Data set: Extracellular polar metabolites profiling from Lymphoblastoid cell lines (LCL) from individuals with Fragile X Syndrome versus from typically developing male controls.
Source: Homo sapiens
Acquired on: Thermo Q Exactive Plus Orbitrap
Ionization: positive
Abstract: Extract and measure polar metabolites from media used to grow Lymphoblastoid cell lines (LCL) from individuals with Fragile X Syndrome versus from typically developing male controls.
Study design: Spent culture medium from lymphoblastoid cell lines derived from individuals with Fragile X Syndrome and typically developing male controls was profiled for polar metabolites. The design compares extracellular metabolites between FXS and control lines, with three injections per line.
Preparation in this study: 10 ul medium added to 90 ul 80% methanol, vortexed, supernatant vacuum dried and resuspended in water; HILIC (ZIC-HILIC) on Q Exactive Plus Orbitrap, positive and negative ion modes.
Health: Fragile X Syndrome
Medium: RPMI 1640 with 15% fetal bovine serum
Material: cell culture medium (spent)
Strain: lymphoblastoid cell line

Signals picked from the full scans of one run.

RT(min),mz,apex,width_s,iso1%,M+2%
7.91,188.066,2.3e5,13,-,-
7.91,179.037,2.3e5,11,-,-
7.91,602.189,1.6e5,11,-,-
7.91,307.099,1.4e5,13,-,-
7.91,216.007,1.2e5,14,-,-
7.91,218.046,1.1e5,7,-,-
7.91,146.980,9.9e4,19,-,-
7.91,415.210,8.9e4,10,-,-
7.91,124.041,7.8e4,14,-,-
7.91,189.087,7.3e4,13,-,-
7.91,124.024,6.5e4,9,-,-
7.94,407.075,3.6e5,21,18,-
7.94,273.108,2.6e5,16,-,-
7.94,140.068,2.2e5,26,-,-
7.94,469.078,2.1e5,13,-,-
7.94,335.094,1.7e5,13,-,-
7.94,171.088,1.4e5,9,-,-
7.94,263.017,1.3e5,10,-,-
7.96,96.056,2.2e5,16,-,-
7.96,291.118,1.9e5,21,-,-
7.96,281.030,1.6e5,16,-,-
7.96,579.150,9.1e4,9,-,-
7.96,119.086,8.9e4,57,-,-
7.98,319.038,4.3e5,16,-,-
7.98,310.132,1.8e5,24,-,-
7.98,190.050,7.9e4,19,-,-
8.01,132.052,2.2e5,11,-,-
8.01,143.154,2.2e5,218,-,-
8.01,132.097,2.2e5,13,-,-
8.01,176.029,1.4e5,10,-,-
8.03,158.986,4.0e5,37,-,-
8.03,164.092,3.2e5,16,-,-
8.03,185.165,1.1e5,20,-,-
8.03,365.035,9.5e4,6,-,-
8.03,195.113,6.2e4,26,-,-
8.06,270.038,2.4e5,14,-,-
8.06,343.054,2.3e5,10,-,-
8.06,87.079,1.8e5,14,-,-
8.06,353.184,1.5e5,14,-,-
8.06,389.166,1.5e5,18,-,-
8.06,537.194,1.2e5,7,-,-
8.06,341.023,1.2e5,7,-,-
8.06,89.071,9.3e4,41,-,-
8.08,115.050,3.0e5,14,-,-
8.08,140.986,2.8e5,27,-,-
8.08,301.043,1.7e5,9,-,-
8.08,320.114,1.7e5,10,-,-
8.08,184.073,1.6e5,7,-,-
8.08,389.047,1.6e5,11,-,-
8.08,90.058,1.6e5,9,-,-
8.08,500.177,1.5e5,10,-,-
8.08,803.843,1.2e5,14,-,-
8.08,152.022,1.1e5,11,-,-
8.08,277.032,9.2e4,10,-,-
8.10,221.018,3.0e5,16,-,-
8.10,446.158,1.6e5,11,-,-
8.10,254.020,1.5e5,21,-,-
8.10,255.018,1.3e5,16,-,-
8.10,156.042,1.3e5,24,-,-
8.10,138.102,1.3e5,68,-,-
8.13,343.164,4.4e5,20,-,-
8.13,158.165,3.2e5,46,-,-
8.13,468.140,3.1e5,14,-,-
8.13,389.178,2.0e5,11,-,-
8.13,72.056,1.8e5,10,-,-
8.13,211.028,1.8e5,20,-,-
8.13,186.221,1.8e5,46,-,-
8.13,128.953,1.3e5,27,-,-
8.13,491.179,1.2e5,11,-,-
8.13,469.078,1.1e5,11,-,-
8.13,91.054,8.8e4,13,-,-
8.15,209.033,4.2e5,23,-,-
8.15,253.022,2.5e5,18,-,-
8.15,228.027,2.2e5,11,-,-
8.15,112.112,1.6e5,47,-,-
8.15,115.087,1.4e5,26,-,-
8.15,176.096,1.4e5,13,-,-
8.15,282.096,1.3e5,14,-,-
8.15,259.106,1.2e5,9,-,-
8.15,264.118,1.2e5,11,-,-
8.17,348.070,3.4e5,14,-,-
8.17,380.046,2.3e5,24,-,-
8.17,105.045,1.2e5,126,-,-
8.17,130.156,1.0e5,9,-,-
8.20,230.095,2.7e5,14,-,-
8.20,229.129,2.3e5,11,-,-
8.20,217.129,2.0e5,11,-,-
8.20,194.107,1.1e5,9,-,-
8.22,302.134,3.5e5,11,-,-
8.22,144.065,2.4e5,40,-,-
8.22,340.152,1.4e5,10,-,-
8.22,324.115,1.4e5,16,-,-
8.22,140.070,1.3e5,17,-,-
8.22,131.086,1.3e5,82,-,-
8.25,358.065,3.5e5,16,-,-
8.25,184.108,3.1e5,14,-,-
8.25,147.062,2.7e5,13,-,-
8.25,129.055,1.6e5,11,-,-
8.27,357.107,4.2e5,11,-,-
8.27,130.041,3.3e5,16,-,-
8.27,107.061,3.1e5,23,-,-
8.27,315.127,1.9e5,21,-,-
8.27,84.037,1.8e5,11,-,-
8.27,199.015,1.3e5,33,-,-
8.27,349.992,1.3e5,8,-,-
8.27,202.028,1.3e5,8,-,-
8.27,137.107,9.2e4,11,-,-
8.29,315.114,4.0e5,17,-,-
8.29,169.986,3.9e5,13,-,-
8.29,95.013,2.6e5,11,-,-
8.29,337.096,2.0e5,16,-,-
8.29,495.133,1.8e5,9,-,-
8.29,269.062,1.6e5,13,-,-
8.29,359.090,1.4e5,18,-,-
8.29,360.060,1.4e5,13,-,-
8.29,84.020,1.2e5,11,-,-
8.29,84.039,1.2e5,13,-,-
8.32,112.039,4.3e5,16,-,-
8.32,157.074,3.7e5,46,-,-
8.32,200.033,3.1e5,14,-,-
8.32,255.097,1.8e5,31,-,-
8.32,912.591,1.8e5,11,-,-
8.32,190.986,1.6e5,8,-,-
8.32,246.018,1.6e5,14,-,-
8.32,518.043,1.5e5,8,-,-
8.32,193.058,1.3e5,16,-,-
8.34,110.060,3.8e5,29,-,-
8.34,293.145,2.7e5,10,-,-
8.34,110.027,2.5e5,9,-,-
8.34,142.123,1.4e5,185,-,-
8.34,328.010,1.3e5,13,-,-
8.34,124.041,1.3e5,21,-,-
8.34,103.059,1.1e5,9,-,-
8.34,84.070,1.1e5,10,-,-
8.34,83.050,1.0e5,30,-,-
8.34,84.050,9.7e4,9,-,-
8.36,147.059,4.0e5,13,-,-
8.36,130.037,3.9e5,6,-,-
8.36,85.042,3.2e5,13,-,-
8.36,351.060,2.8e5,11,-,-
8.36,147.090,2.7e5,13,-,-
8.36,111.044,2.3e5,17,-,-
8.36,82.066,2.0e5,38,-,-
8.36,373.042,1.8e5,17,-,-
8.36,210.072,1.8e5,16,-,-
8.36,127.087,1.7e5,66,-,-
8.36,252.144,1.0e5,24,-,-
8.39,335.049,3.6e5,16,-,-
8.39,103.087,2.5e5,31,-,-
8.39,153.066,2.5e5,36,-,-
8.39,211.107,2.4e5,30,-,-
8.39,539.097,1.6e5,13,-,-
8.39,140.126,1.3e5,81,-,-
8.39,100.040,8.8e4,44,-,-
8.41,70.029,9.4e4,14,-,-
8.43,74.024,2.7e5,17,-,-
8.43,225.123,2.4e5,11,-,-
8.43,912.929,2.1e5,9,-,-
8.43,147.133,1.9e5,18,-,-
8.43,279.159,1.8e5,83,-,-
8.43,188.012,1.8e5,16,-,-
8.43,152.051,1.8e5,20,-,-
8.43,912.728,1.7e5,17,-,-
8.43,476.091,1.7e5,10,-,-
8.43,855.746,1.6e5,6,-,-
8.43,244.097,1.3e5,30,-,-
8.43,153.035,1.2e5,13,-,-
8.43,91.055,1.0e5,16,-,-
8.43,211.028,9.1e4,23,-,-
8.46,186.017,3.7e5,13,-,-
8.46,212.100,2.8e5,16,-,-
8.46,160.108,2.0e5,14,-,-
8.46,230.007,1.8e5,13,-,-
8.46,158.117,1.2e5,76,-,-
8.46,97.040,1.2e5,20,-,-
8.46,239.102,1.0e5,16,-,-
8.46,155.118,8.5e4,65,-,-
8.48,357.031,3.1e5,11,-,-
8.48,261.144,2.2e5,11,-,-
8.48,235.080,1.8e5,21,-,-
8.48,301.099,1.5e5,9,-,-
8.48,295.113,1.4e5,10,-,-
8.48,359.026,1.1e5,10,-,-
8.48,156.149,8.2e4,60,-,-
8.48,127.123,5.6e4,13,-,-
8.51,321.033,1.9e5,11,-,-
8.51,317.095,1.4e5,13,-,-
8.51,323.081,1.1e5,10,-,-
8.51,323.029,9.5e4,6,-,-
8.51,402.127,9.4e4,9,-,-
8.51,89.060,5.4e4,11,-,-
8.53,331.059,1.6e5,6,-,-
8.53,343.015,1.5e5,9,-,-
8.53,345.075,1.4e5,7,-,-
8.53,344.049,1.3e5,11,-,-
8.53,156.083,1.3e5,13,-,-
8.53,117.066,1.1e5,17,-,-
8.53,120.045,1.1e5,9,-,-
8.53,226.116,9.1e4,10,-,-
8.53,192.998,8.0e4,9,-,-
8.53,576.192,8.0e4,13,-,-
8.53,141.102,5.2e4,9,-,-
8.55,309.065,1.1e5,6,-,-
8.55,144.102,1.0e5,43,-,-
8.55,267.097,9.0e4,11,-,-
8.55,251.054,6.6e4,10,-,-
8.58,128.954,1.1e5,10,-,-
8.58,139.018,7.6e4,19,-,-
8.60,116.126,2.5e5,310,-,-
8.63,214.006,9.9e4,19,-,-
8.63,358.015,8.3e4,13,-,-
8.63,339.264,7.3e4,9,-,-
8.63,271.077,6.6e4,9,-,-
8.63,264.118,5.8e4,7,-,-
8.63,348.089,5.7e4,13,-,-
8.65,438.201,2.6e5,10,-,-
8.65,139.050,1.4e5,143,-,-
8.65,118.123,1.3e5,56,-,-
8.65,219.097,1.2e5,19,-,-
8.65,383.041,9.1e4,11,-,-
8.65,181.097,9.1e4,37,-,-
8.65,241.154,6.6e4,17,-,-
8.67,87.044,3.5e5,13,-,-
8.67,265.069,2.9e5,13,-,-
8.67,361.059,2.2e5,16,-,-
8.67,157.061,2.1e5,11,-,-
8.67,257.128,2.1e5,14,-,-
8.67,156.083,1.7e5,17,-,-
8.67,131.085,1.4e5,21,-,-
8.67,152.082,1.2e5,17,-,-
8.67,384.114,1.1e5,10,-,-
8.67,146.118,1.1e5,21,-,-
8.67,381.079,9.9e4,26,-,-
8.67,146.980,9.7e4,17,-,-
8.67,151.086,8.7e4,13,-,-
8.67,182.084,8.1e4,14,-,-
8.67,381.030,8.0e4,10,-,-
8.67,193.133,7.6e4,10,-,-
8.67,240.086,7.5e4,10,-,-
8.67,273.108,6.3e4,11,-,-
8.67,171.138,5.5e4,16,-,-
8.70,198.088,4.0e5,7,-,-
8.70,228.111,2.7e5,11,-,-
8.70,181.108,2.6e5,13,-,-
8.70,140.986,2.1e5,30,-,-
8.70,209.103,2.0e5,13,-,-
8.70,264.059,1.4e5,13,-,-
8.70,359.049,1.4e5,14,-,-
8.70,247.002,1.2e5,11,-,-
8.70,138.066,1.2e5,23,-,-
8.70,361.045,1.1e5,16,-,-
8.70,126.128,1.1e5,102,-,-
8.70,180.077,8.6e4,13,-,-
8.70,164.082,8.6e4,10,-,-
8.70,106.087,8.3e4,29,-,-
8.70,224.066,6.7e4,7,-,-
8.70,169.097,5.6e4,66,-,-
8.72,317.082,4.3e5,16,21,15
8.72,161.128,3.2e5,16,-,-
8.72,186.087,2.8e5,16,-,-
8.72,245.006,2.5e5,11,-,-
8.72,203.114,2.2e5,11,-,-
8.72,201.017,1.9e5,14,-,-
8.72,394.997,1.7e5,16,-,-
8.74,93.045,4.1e5,19,-,-
8.74,170.042,4.1e5,16,-,-
8.74,130.045,3.5e5,11,-,-
8.74,148.052,2.3e5,14,-,-
8.74,148.096,1.8e5,17,-,-
8.74,375.010,1.6e5,16,-,-
8.74,214.012,1.0e5,14,-,-
8.74,148.041,9.7e4,10,-,-
8.74,145.097,8.2e4,24,-,-
8.74,172.097,6.7e4,30,-,-
8.74,101.060,6.5e4,82,-,-
8.74,142.142,5.6e4,14,-,-
8.77,204.134,2.9e5,16,-,-
8.77,339.064,2.5e5,16,-,-
8.77,353.028,2.2e5,13,-,-
8.77,977.854,1.5e5,16,-,-
8.77,185.165,9.2e4,32,-,-
8.77,246.004,9.1e4,13,-,-
8.77,203.012,8.2e4,9,-,-
8.77,168.065,7.2e4,50,-,-
8.79,85.029,4.0e5,14,-,-
8.79,83.022,2.3e5,13,-,-
8.79,156.070,2.3e5,13,-,-
8.79,352.030,1.9e5,14,-,-
8.79,85.042,1.6e5,9,-,-
8.79,226.037,1.6e5,10,-,-
8.79,172.116,1.6e5,79,-,-
8.79,130.057,1.5e5,14,-,-
8.79,374.012,1.5e5,14,-,-
8.79,238.045,1.5e5,11,-,-
8.79,299.036,1.3e5,11,-,-
8.79,211.056,1.0e5,16,-,-
8.79,119.058,9.6e4,7,-,-
8.79,82.053,9.1e4,20,-,-
8.79,204.087,8.5e4,39,-,-
8.79,912.660,8.1e4,16,-,-
8.79,333.060,7.9e4,7,-,-
8.79,212.212,5.3e4,52,-,-
8.82,216.063,2.7e5,10,-,-
8.82,868.366,2.6e5,13,84,-
8.82,139.011,2.4e5,11,-,-
8.82,912.797,1.9e5,10,-,-
8.82,156.083,1.8e5,11,-,-
8.82,214.099,1.3e5,30,-,-
8.82,97.040,9.6e4,39,-,-
8.82,876.876,8.8e4,11,135,-
8.82,130.061,8.7e4,10,-,-
8.82,175.090,7.0e4,19,-,-
8.82,210.196,5.6e4,61,-,-
8.84,329.148,3.4e5,13,-,-
8.84,101.035,2.2e5,13,-,-
8.84,175.119,1.8e5,73,-,-
8.84,164.092,1.7e5,16,-,-
8.84,235.128,1.7e5,10,-,-
8.84,100.051,9.9e4,26,-,-
8.84,164.128,7.6e4,46,-,-
8.86,177.062,3.6e5,14,-,-
8.86,115.087,3.6e5,16,-,-
8.86,144.982,3.3e5,13,-,-
8.86,114.055,2.8e5,20,-,-
8.86,221.025,2.0e5,14,-,-
8.86,215.017,1.9e5,10,-,-
8.86,112.095,1.7e5,85,-,-
8.86,358.999,1.7e5,10,-,-
8.86,215.114,1.6e5,11,-,-
8.86,262.050,1.5e5,10,-,-
8.86,399.144,1.4e5,11,-,-
8.86,259.140,1.2e5,12,-,-
8.86,285.119,1.1e5,11,-,-
8.86,206.055,1.0e5,13,-,-
8.86,134.056,9.8e4,14,-,-
8.86,160.073,9.6e4,9,-,-
8.86,247.140,6.1e4,9,-,-
8.86,327.075,4.7e4,7,-,-
8.89,144.065,3.7e5,13,-,-
8.89,337.017,2.6e5,10,-,-
8.89,74.024,2.2e5,14,-,-
8.89,141.066,1.6e5,23,-,-
8.89,339.012,1.3e5,7,-,-
8.89,177.100,1.1e5,12,-,-
8.89,347.043,9.3e4,7,-,-
8.89,158.093,8.3e4,11,-,-
8.89,247.165,6.1e4,7,-,-
8.91,133.097,1.7e5,16,-,-
8.91,98.060,1.3e5,16,-,-
8.91,141.983,1.3e5,20,-,-
8.91,137.107,8.6e4,101,-,-
8.91,182.022,8.6e4,12,-,-
8.91,200.103,8.1e4,13,-,-
8.91,71.050,6.7e4,55,-,-
8.91,303.067,6.5e4,7,-,-
8.91,912.528,5.1e4,12,190,-
8.93,187.001,3.4e5,14,14,40
8.93,230.991,3.3e5,16,-,-
8.93,228.027,2.7e5,14,-,-
8.93,220.067,1.9e5,13,-,-
8.93,227.010,1.5e5,12,-,-
8.93,291.118,1.5e5,17,-,-
8.93,272.017,1.2e5,13,-,-
8.93,230.023,1.2e5,16,-,-
8.93,231.989,1.0e5,10,-,-
8.93,360.994,7.2e4,7,-,-
8.93,345.033,5.4e4,7,-,-
8.93,274.013,4.9e4,7,-,-
8.96,323.002,2.8e5,9,-,-
8.96,344.983,1.9e5,10,-,-
8.96,324.997,1.1e5,9,-,-
8.96,302.134,6.7e4,13,-,-
8.96,367.120,6.6e4,12,-,-
8.96,289.051,6.5e4,6,-,-
8.96,116.962,5.9e4,33,-,-
8.98,333.027,1.3e5,9,-,-
8.98,232.986,1.1e5,13,-,-
8.98,181.014,9.7e4,14,-,-
8.98,311.033,8.9e4,7,-,-
8.98,346.979,8.0e4,9,-,-
8.98,366.965,7.8e4,6,-,-
8.98,355.009,5.7e4,6,-,-
8.98,192.032,4.7e4,16,-,-
8.98,193.982,4.2e4,7,-,-
8.98,758.219,3.7e4,25,-,-
8.98,213.160,3.5e4,7,-,-
8.98,185.092,3.4e4,12,-,-
9.01,241.129,1.8e5,12,-,-
9.01,252.973,8.8e4,10,-,-
9.01,156.083,8.3e4,10,-,-
9.01,197.041,6.3e4,7,-,-
9.01,218.113,6.2e4,7,-,-
9.01,191.040,6.2e4,20,-,-
9.01,142.086,6.0e4,71,-,-
9.01,113.111,5.0e4,20,-,-
9.01,99.100,4.8e4,51,-,-
9.03,199.990,9.2e4,10,-,-
9.03,177.025,3.9e4,13,-,-
9.03,260.073,3.7e4,7,-,-
9.06,198.007,9.8e4,63,-,-
